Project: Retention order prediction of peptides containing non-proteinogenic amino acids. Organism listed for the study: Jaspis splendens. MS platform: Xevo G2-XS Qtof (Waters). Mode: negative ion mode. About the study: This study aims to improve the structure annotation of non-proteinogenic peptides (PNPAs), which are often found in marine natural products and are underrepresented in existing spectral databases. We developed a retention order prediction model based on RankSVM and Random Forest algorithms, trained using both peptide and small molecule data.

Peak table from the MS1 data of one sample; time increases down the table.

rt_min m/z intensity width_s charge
0.05 116.930 4.0e2 1 -
0.05 235.926 3.4e2 1 -
0.06 197.810 5.2e2 2 -
0.07 235.929 4.8e2 1 -
0.07 195.812 4.7e2 2 -
0.08 146.935 3.2e2 1 -
0.08 146.939 3.9e2 4 -
0.09 162.839 2.7e2 1 -
0.09 145.935 3.0e2 1 -
0.09 101.944 2.7e2 1 -
0.10 91.004 3.5e2 2 -
0.11 145.931 4.8e2 1 -
0.12 91.003 3.9e2 1 -
0.12 116.928 3.8e2 1 -
0.12 125.874 3.3e2 1 -
0.13 145.929 4.0e2 1 -
0.13 146.938 3.8e2 1 -
0.13 116.931 3.1e2 1 -
0.13 195.809 3.1e2 2 -
0.13 195.814 3.6e2 1 -
0.14 190.930 4.6e2 1 -
0.14 146.942 4.5e2 1 -
0.14 102.950 5.2e2 1 -
0.14 145.932 3.4e2 1 -
0.15 235.929 4.2e2 2 -
0.15 101.941 3.7e2 1 -
0.16 207.935 3.0e2 1 -
0.16 145.933 3.7e2 3 -
0.18 235.926 3.8e2 1 -
0.20 146.938 4.8e2 6 -
0.20 125.875 3.5e2 1 -
0.22 91.003 3.4e2 1 -
0.22 197.804 3.8e2 1 -
0.23 102.948 4.9e2 2 -
0.23 91.007 3.6e2 1 -
0.25 116.927 4.6e2 1 -
0.26 146.938 4.7e2 1 -
0.26 197.810 6.1e2 1 -
0.26 145.928 3.1e2 1 -
0.27 116.931 4.0e2 1 -
0.27 101.940 3.4e2 1 -
0.27 91.002 2.7e2 1 -
0.28 195.814 4.8e2 2 -
0.30 125.872 2.9e2 1 -
0.30 197.806 5.4e2 1 -
0.30 145.931 6.1e2 2 -
0.30 190.938 3.2e2 1 -
0.31 199.808 2.8e2 1 -
0.31 195.812 5.0e2 3 -
0.31 197.809 5.8e2 3 -
0.32 146.940 5.5e2 2 -
0.32 235.930 2.7e2 0 -
0.32 102.949 4.6e2 1 -
0.33 91.001 2.6e2 1 -
0.33 145.931 5.3e2 1 -
0.35 146.938 5.5e2 1 -
0.35 145.936 4.5e2 1 -
0.36 197.810 5.0e2 1 -
0.36 145.929 4.2e2 2 -
0.37 102.951 3.4e2 1 -
0.37 235.928 4.8e2 1 -
0.38 101.941 3.3e2 1 -
0.39 145.939 4.2e2 1 -
0.39 195.818 3.7e2 1 -
0.39 146.936 3.0e2 1 -
0.39 102.951 4.2e2 1 -
0.39 146.942 4.3e2 2 -
0.41 235.927 4.6e2 1 -
0.41 195.810 3.1e2 1 -
0.41 146.937 4.9e2 0 -
0.42 91.003 3.0e2 1 -
0.42 146.939 4.0e2 2 -
0.42 102.948 4.1e2 1 -
0.43 197.810 3.7e2 1 -
0.43 195.819 3.0e2 1 -
0.47 102.951 5.1e2 1 -
0.47 146.942 3.3e2 1 -
0.47 235.926 3.9e2 2 -
0.47 197.809 4.6e2 1 -
0.48 146.940 5.1e2 1 -
0.48 116.926 3.2e2 1 -
0.48 91.003 2.6e2 1 -
0.48 235.934 4.8e2 1 -
0.48 145.932 5.1e2 1 -
0.48 116.929 2.7e2 2 -
0.50 145.933 4.8e2 1 -
0.50 195.812 4.5e2 6 -
0.50 101.941 3.0e2 2 -
0.51 102.954 2.7e2 1 -
0.51 239.910 3.0e2 1 -
0.52 195.814 3.6e2 1 -
0.52 146.937 3.5e2 2 -
0.52 91.003 2.9e2 0 -
0.53 235.930 4.2e2 2 -
0.53 146.939 5.0e2 2 -
0.54 91.003 4.8e2 2 -
0.56 91.009 4.0e2 2 -
0.56 195.810 3.9e2 3 -
0.56 145.936 3.5e2 0 -
0.57 199.806 3.2e2 0 -
0.57 145.932 5.1e2 1 -
0.58 146.943 4.0e2 1 -
0.58 145.929 4.6e2 5 -
0.58 91.006 3.0e2 1 -
0.59 116.928 3.0e2 1 -
0.60 146.940 4.2e2 1 -
0.60 197.806 4.8e2 1 -
0.60 91.003 3.6e2 1 -
0.60 101.942 2.8e2 1 -
0.61 101.939 3.1e2 1 -
0.61 197.814 2.8e2 1 -
0.61 125.874 2.7e2 1 -
0.62 195.817 5.4e2 1 -
0.62 102.949 5.3e2 1 -
0.62 116.926 2.8e2 1 -
0.63 91.004 3.7e2 1 -
0.63 116.932 2.7e2 0 -
0.65 116.927 2.8e2 1 -
0.65 195.807 3.0e2 2 -
0.65 197.812 4.5e2 1 -
0.66 102.947 3.8e2 1 -
0.66 195.812 2.8e2 2 -
0.67 102.950 4.1e2 1 -
0.68 199.805 3.3e2 0 -
0.69 145.934 3.6e2 2 -
0.69 206.973 2.8e2 1 -
0.69 235.928 3.0e2 2 -
0.70 235.924 4.1e2 1 -
0.70 146.942 4.8e2 1 -
0.70 125.872 3.5e2 2 -
0.71 91.003 3.4e2 1 -
0.71 145.927 4.7e2 1 -
0.72 272.903 4.5e2 1 -
0.72 91.006 3.2e2 1 -
0.73 195.817 3.2e2 0 -
0.73 145.938 2.9e2 1 -
0.74 91.003 3.0e2 1 -
0.74 146.938 6.0e2 2 -
0.74 190.927 3.6e2 1 -
0.74 225.904 2.7e2 1 -
0.75 102.954 3.3e2 1 -
0.75 394.884 4.0e2 1 -
0.75 240.931 3.2e2 1 -
0.76 145.934 4.3e2 0 -
0.76 394.897 4.7e2 2 -
0.76 740.856 4.7e2 2 -
0.76 91.002 3.5e2 1 -
0.76 928.852 3.2e2 1 -
0.76 860.852 3.8e2 1 -
0.76 146.940 4.8e2 1 -
0.76 442.901 3.6e2 1 -
0.76 468.898 5.7e2 1 -
0.76 996.826 3.5e2 1 -
0.76 146.935 3.3e2 1 -
0.76 808.842 3.2e2 1 -
0.77 258.914 4.0e2 2 -
0.77 740.838 5.7e2 1 -
0.77 646.864 4.2e2 1 -
0.77 578.868 4.0e2 1 -
0.77 468.888 3.6e2 1 -
0.77 442.895 3.1e2 1 -
0.77 521.920 2.8e2 2 -
0.77 238.933 5.2e2 2 -
0.77 808.831 5.0e2 1 -
0.77 371.906 2.8e2 1 -
0.77 792.852 4.4e2 1 -
0.78 604.865 4.9e2 1 -
0.78 724.886 6.5e2 1 -
0.78 238.940 3.6e2 1 -
0.78 113.989 2.7e2 1 -
0.78 326.905 3.3e2 1 -
0.79 180.982 5.5e2 1 -
0.79 394.889 5.2e2 2 -
0.80 394.898 4.5e2 1 -
0.80 91.004 2.6e2 1 -
0.80 145.931 6.3e2 2 -
0.81 101.940 3.7e2 0 -
0.81 116.927 3.3e2 2 -
0.82 235.926 6.3e2 1 -
0.82 145.929 4.2e2 1 -
0.82 190.929 3.1e2 1 -
0.83 146.937 4.7e2 3 -
0.83 145.934 3.2e2 1 -
0.84 239.908 4.3e2 1 -
0.84 145.929 3.9e2 1 -
0.84 116.931 3.1e2 3 -
0.86 145.938 3.2e2 1 -
0.86 102.949 3.0e2 2 -
0.86 195.824 3.3e2 1 -
0.86 243.021 3.3e2 1 -
0.87 187.873 2.7e2 1 -
0.87 205.935 2.6e2 1 -
0.87 185.876 5.9e2 2 -
0.88 243.017 3.9e2 1 -
0.88 91.004 3.4e2 1 -
0.90 91.006 3.0e2 1 -
0.90 222.826 4.5e2 1 -
0.90 224.829 4.3e2 1 -
0.91 222.834 3.0e2 1 -
0.91 274.990 2.9e2 1 -
